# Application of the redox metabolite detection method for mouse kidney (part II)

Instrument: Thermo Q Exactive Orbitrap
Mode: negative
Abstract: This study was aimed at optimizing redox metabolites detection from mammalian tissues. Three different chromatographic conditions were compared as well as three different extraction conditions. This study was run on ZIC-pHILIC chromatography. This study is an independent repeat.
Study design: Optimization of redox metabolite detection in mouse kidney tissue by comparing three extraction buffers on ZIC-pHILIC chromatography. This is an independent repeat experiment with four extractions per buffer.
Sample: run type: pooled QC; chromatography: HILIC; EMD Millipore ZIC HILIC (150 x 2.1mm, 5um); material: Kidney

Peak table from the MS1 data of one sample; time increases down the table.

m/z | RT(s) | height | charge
305.063 | 366 | 7.4e4 | -
149.047 | 366 | 6.3e4 | -
141.092 | 366 | 4.6e4 | -
376.046 | 367 | 3.4e5 | -
336.058 | 367 | 3.1e5 | 1
394.057 | 368 | 3.7e5 | -
144.030 | 368 | 3.5e5 | -
96.978 | 368 | 3.2e5 | -
364.053 | 368 | 2.4e5 | 1
196.984 | 368 | 2.1e5 | -
340.071 | 368 | 2.0e5 | -
379.100 | 368 | 9.6e4 | -
355.052 | 368 | 7.6e4 | -
99.009 | 369 | 5.0e5 | -
145.014 | 369 | 3.8e5 | -
254.698 | 369 | 3.2e5 | -
126.020 | 369 | 1.7e5 | -
127.004 | 369 | 1.6e5 | -
119.050 | 369 | 6.8e4 | -
125.900 | 369 | 6.7e4 | -
382.063 | 369 | 5.6e4 | -
88.040 | 369 | 5.2e4 | -
256.992 | 369 | 5.1e4 | -
318.047 | 369 | 4.8e4 | -
348.030 | 370 | 1.8e5 | 1
361.042 | 370 | 8.6e4 | -
194.991 | 371 | 1.8e5 | -
154.058 | 371 | 1.3e5 | -
322.060 | 371 | 1.1e5 | 1
126.987 | 371 | 6.6e4 | -
135.045 | 371 | 6.5e4 | -
83.014 | 372 | 1.8e5 | -
183.103 | 372 | 4.8e4 | -
340.104 | 373 | 1.1e5 | -
379.053 | 374 | 4.1e5 | 1
317.019 | 374 | 1.8e5 | 1
432.085 | 374 | 1.5e5 | 2
159.030 | 374 | 1.1e5 | -
255.032 | 374 | 7.9e4 | -
88.988 | 374 | 7.3e4 | -
